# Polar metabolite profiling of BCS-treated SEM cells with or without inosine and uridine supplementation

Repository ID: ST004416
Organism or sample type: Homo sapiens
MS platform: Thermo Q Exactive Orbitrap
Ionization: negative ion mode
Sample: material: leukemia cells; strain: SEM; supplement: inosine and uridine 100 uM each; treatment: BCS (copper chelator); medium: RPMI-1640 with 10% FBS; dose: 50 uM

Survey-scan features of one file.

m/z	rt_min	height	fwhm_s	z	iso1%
207.015	16.32	7.7e4	6	-	-
175.033	16.32	7.3e4	33	-	-
175.018	16.32	6.7e4	39	-	-
253.002	16.32	5.2e4	17	-	-
351.057	16.32	5.1e4	18	-	-
337.042	16.32	4.5e4	11	-	-
330.980	16.32	3.7e4	91	-	-
169.027	16.32	2.9e4	107	-	-
494.890	16.32	2.8e4	26	-	-
166.052	16.32	2.4e4	105	-	-
492.932	16.32	2.3e4	10	-	-
175.087	16.32	2.3e4	49	-	-
394.755	16.32	2.3e4	11	-	-
151.995	16.32	2.2e4	18	-	-
98.743	16.32	2.2e4	188	-	-
334.998	16.34	2.9e4	46	-	-
258.008	16.34	2.6e4	22	-	-
77.970	16.34	2.6e4	17	-	-
118.024	16.34	2.6e4	34	-	-
607.938	16.34	2.4e4	33	-	-
135.047	16.34	2.2e4	19	-	-
388.892	16.34	2.2e4	43	-	-
138.021	16.36	5.9e5	90	-	-
430.864	16.36	2.9e4	45	-	-
329.925	16.36	2.4e4	44	-	-
139.010	16.36	2.2e4	34	-	-
334.003	16.36	2.2e4	17	-	-
369.988	16.38	1.0e5	16	-	-
499.149	16.38	3.0e4	91	-	-
291.953	16.38	2.6e4	32	-	-
168.083	16.38	2.5e4	43	-	-
293.997	16.38	2.1e4	22	-	-
222.983	16.40	3.2e4	27	-	-
168.837	16.40	2.3e4	35	-	-
184.026	16.40	2.1e4	23	-	-
233.031	16.40	2.0e4	7	-	-
127.053	16.42	2.1e4	46	-	-
333.019	16.42	2.0e4	38	-	-
425.971	16.46	1.8e5	19	-	-
484.880	16.46	2.5e4	13	-	-
